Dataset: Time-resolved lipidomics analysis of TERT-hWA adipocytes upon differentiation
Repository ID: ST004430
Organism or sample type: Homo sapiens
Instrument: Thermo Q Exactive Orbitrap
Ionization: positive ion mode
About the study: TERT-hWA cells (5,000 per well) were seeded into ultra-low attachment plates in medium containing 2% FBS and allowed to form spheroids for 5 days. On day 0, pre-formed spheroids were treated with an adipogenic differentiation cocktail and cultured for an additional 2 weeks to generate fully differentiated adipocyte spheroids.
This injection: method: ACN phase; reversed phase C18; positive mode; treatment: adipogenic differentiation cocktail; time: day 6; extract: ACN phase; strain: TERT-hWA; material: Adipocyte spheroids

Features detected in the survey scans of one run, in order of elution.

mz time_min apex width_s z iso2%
451.326 3.27 2.7e4 88 - -
273.221 3.27 2.4e4 35 - -
431.918 3.27 2.1e4 32 - -
372.882 3.32 9.6e4 284 - -
518.323 3.32 6.3e4 13 - -
536.166 3.32 5.0e4 172 - -
462.147 3.32 3.2e4 75 - -
681.458 3.32 3.1e4 19 - -
350.254 3.32 2.2e4 29 - -
516.391 3.36 1.1e5 11 - -
687.357 3.36 9.9e4 13 - -
609.340 3.36 9.6e4 16 - -
527.387 3.36 9.3e4 13 - -
341.267 3.36 8.2e4 11 - -
671.331 3.36 7.1e4 11 - -
755.343 3.36 6.5e4 13 - -
430.841 3.36 5.9e4 257 - -
432.369 3.36 5.4e4 19 - -
659.514 3.36 3.7e4 83 - -
398.363 3.36 3.5e4 24 - -
388.255 3.36 3.2e4 61 - -
703.540 3.36 2.9e4 58 - -
394.296 3.36 2.8e4 43 - -
295.957 3.36 2.6e4 106 - -
323.190 3.36 2.2e4 21 - -
288.254 3.36 2.1e4 35 - -
483.409 3.40 1.5e5 75 - -
550.376 3.40 1.4e5 16 - -
352.321 3.40 1.1e5 19 - -
567.356 3.40 9.6e4 13 - -
454.293 3.40 9.4e4 11 - -
374.303 3.40 6.8e4 11 - -
397.379 3.40 6.8e4 13 - -
409.293 3.40 6.2e4 16 - -
544.337 3.40 5.6e4 11 - -
329.361 3.40 4.0e4 120 - -
659.445 3.40 3.5e4 13 - -
427.246 3.40 3.2e4 91 - -
745.316 3.40 3.2e4 11 - -
528.437 3.40 3.1e4 16 - -
280.097 3.40 2.7e4 166 - -
510.437 3.40 2.7e4 19 - -
292.212 3.40 2.3e4 56 - -
290.135 3.40 2.1e4 16 - -
450.322 3.45 9.7e4 152 - -
429.262 3.45 8.5e4 136 - -
615.488 3.45 5.5e4 107 - -
259.206 3.45 4.3e4 182 - -
252.189 3.45 3.6e4 219 - -
486.346 3.49 1.3e5 11 - -
381.204 3.49 1.2e5 11 - -
311.256 3.49 1.1e5 83 - -
472.364 3.49 1.0e5 11 - -
531.316 3.49 7.6e4 11 - -
418.316 3.49 6.3e4 11 - -
466.411 3.49 6.0e4 54 - -
404.267 3.49 2.5e4 13 - -
271.115 3.49 2.5e4 19 - -
260.150 3.49 2.4e4 88 - -
457.278 3.49 2.4e4 43 - -
318.243 3.49 2.2e4 27 - -
420.332 3.54 1.5e5 11 - -
330.337 3.54 7.9e4 11 - -
576.845 3.54 3.9e4 241 - -
269.175 3.54 2.2e4 43 - -
330.170 3.54 2.0e4 24 - -
455.346 3.58 8.6e4 16 - -
377.327 3.58 5.4e4 131 - -
308.207 3.58 2.1e4 40 - -
659.288 3.63 1.5e5 8 - -
328.358 3.63 1.4e5 193 - -
637.306 3.63 1.0e5 8 - -
422.385 3.63 1.0e5 78 1 -
266.139 3.63 2.7e4 147 - -
358.295 3.63 2.4e4 29 - -
456.230 3.67 9.5e4 133 1 -
539.320 3.67 4.4e4 14 - -
389.269 3.67 2.6e4 29 - -
280.248 3.67 2.1e4 27 - -
428.338 3.72 1.0e5 11 - -
333.300 3.72 9.6e4 115 - -
411.172 3.72 5.2e4 83 - -
379.362 3.72 3.9e4 125 - -
374.327 3.72 2.3e4 24 - -
688.764 3.72 2.1e4 19 - -
564.815 3.72 2.0e4 16 - -
351.330 3.76 8.4e4 134 - -
760.579 3.81 1.5e5 11 - -
340.794 3.81 2.5e4 19 - -
335.256 3.85 2.3e4 16 - -
614.333 3.90 6.6e4 32 - -
438.299 3.94 7.1e4 13 - -
424.898 3.94 6.5e4 314 - -
498.828 3.94 4.2e4 244 - -
401.411 3.94 2.6e4 56 - -
271.227 3.94 2.4e4 38 - -
755.532 3.98 1.2e5 8 - -
524.375 3.98 1.1e5 11 - -
474.379 3.98 1.0e5 14 - -
509.699 3.98 1.0e5 8 - -
